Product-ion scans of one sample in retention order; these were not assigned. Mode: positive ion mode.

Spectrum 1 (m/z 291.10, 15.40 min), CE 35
strong (>30%): 273.63
medium (5-30%): 274.75
weak (<5%): 173.79

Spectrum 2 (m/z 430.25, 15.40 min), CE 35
strong (>30%): 267.89

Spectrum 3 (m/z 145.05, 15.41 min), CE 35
strong (>30%): 136.84

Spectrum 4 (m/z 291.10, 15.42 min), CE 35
strong (>30%): 245.83 246.96 256.02
medium (5-30%): 244.93

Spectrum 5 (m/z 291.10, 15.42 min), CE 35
strong (>30%): 273.66
medium (5-30%): 274.75

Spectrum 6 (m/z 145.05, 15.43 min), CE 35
strong (>30%): 142.84

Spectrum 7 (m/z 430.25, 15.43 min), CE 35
strong (>30%): 267.87

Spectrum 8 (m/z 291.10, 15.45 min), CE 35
strong (>30%): 272.68

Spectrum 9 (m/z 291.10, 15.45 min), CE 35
strong (>30%): 273.64 274.67
weak (<5%): 246.61 247.56

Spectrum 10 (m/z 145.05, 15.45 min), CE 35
strong (>30%): 144.52

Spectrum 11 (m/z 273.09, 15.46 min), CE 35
strong (>30%): 272.83

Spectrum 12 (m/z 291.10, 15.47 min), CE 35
strong (>30%): 273.68 274.72
weak (<5%): 247.82 273.07

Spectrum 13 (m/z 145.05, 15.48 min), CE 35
strong (>30%): 144.66

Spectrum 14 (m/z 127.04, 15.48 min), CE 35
strong (>30%): 126.55
weak (<5%): 127.49

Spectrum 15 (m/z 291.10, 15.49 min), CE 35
strong (>30%): 272.65 273.78
medium (5-30%): 246.77

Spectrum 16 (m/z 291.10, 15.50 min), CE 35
strong (>30%): 273.67
medium (5-30%): 250.67 274.84

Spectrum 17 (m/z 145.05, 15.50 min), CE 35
strong (>30%): 144.55

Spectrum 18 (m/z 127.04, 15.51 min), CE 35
strong (>30%): 126.67
weak (<5%): 127.51

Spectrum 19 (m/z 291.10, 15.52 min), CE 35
strong (>30%): 272.73 273.82

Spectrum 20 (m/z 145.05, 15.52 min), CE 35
strong (>30%): 131.88

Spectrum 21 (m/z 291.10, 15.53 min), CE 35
strong (>30%): 273.66
medium (5-30%): 274.77
weak (<5%): 250.78

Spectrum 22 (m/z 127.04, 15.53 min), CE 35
strong (>30%): 126.62

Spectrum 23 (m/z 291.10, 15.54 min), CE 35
strong (>30%): 272.70
medium (5-30%): 273.74
weak (<5%): 288.73

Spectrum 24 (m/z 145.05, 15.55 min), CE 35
strong (>30%): 144.54

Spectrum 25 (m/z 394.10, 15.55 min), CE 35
strong (>30%): 272.71
medium (5-30%): 121.59

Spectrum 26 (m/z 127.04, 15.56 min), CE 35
strong (>30%): 126.65

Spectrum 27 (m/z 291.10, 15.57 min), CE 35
strong (>30%): 272.78
medium (5-30%): 273.73
weak (<5%): 246.76

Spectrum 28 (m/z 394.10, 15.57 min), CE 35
strong (>30%): 272.69
medium (5-30%): 121.55

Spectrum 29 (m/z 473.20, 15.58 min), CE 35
strong (>30%): 206.62 454.38
medium (5-30%): 248.59 436.66 453.08
weak (<5%): 188.60 224.59 230.59 435.89

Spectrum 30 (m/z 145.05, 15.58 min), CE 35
strong (>30%): 144.69

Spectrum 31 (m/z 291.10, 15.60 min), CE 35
strong (>30%): 273.80
medium (5-30%): 165.03 246.77
weak (<5%): 228.79

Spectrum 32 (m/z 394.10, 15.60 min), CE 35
strong (>30%): 272.67
medium (5-30%): 121.53

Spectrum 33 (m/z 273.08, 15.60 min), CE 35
strong (>30%): 272.71

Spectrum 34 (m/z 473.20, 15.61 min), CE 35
strong (>30%): 206.75 454.45
medium (5-30%): 248.55 436.14 436.79 453.62
weak (<5%): 188.77

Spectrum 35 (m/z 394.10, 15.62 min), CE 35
strong (>30%): 272.78
medium (5-30%): 121.56

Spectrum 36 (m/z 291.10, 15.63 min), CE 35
strong (>30%): 272.65
medium (5-30%): 246.78 273.75

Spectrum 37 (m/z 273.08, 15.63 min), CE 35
strong (>30%): 176.88 226.77 255.89
medium (5-30%): 194.85 222.80 228.15 236.81

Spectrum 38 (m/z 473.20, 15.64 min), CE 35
strong (>30%): 206.59 454.43
medium (5-30%): 248.56 436.50 453.66
weak (<5%): 224.50 230.61 453.00

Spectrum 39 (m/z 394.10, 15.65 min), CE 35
strong (>30%): 272.69
medium (5-30%): 121.59

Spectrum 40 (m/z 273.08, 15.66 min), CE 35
strong (>30%): 214.91 255.80
medium (5-30%): 214.14

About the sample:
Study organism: Solanum lycopersicum
MS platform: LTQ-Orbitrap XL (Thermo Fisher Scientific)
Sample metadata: ecotype: Micro-Tom; dev stage: stage 3 fruit; cultivar: Micro-Tom; tissue: fruit; organism: Solanum lycopersicum
Title: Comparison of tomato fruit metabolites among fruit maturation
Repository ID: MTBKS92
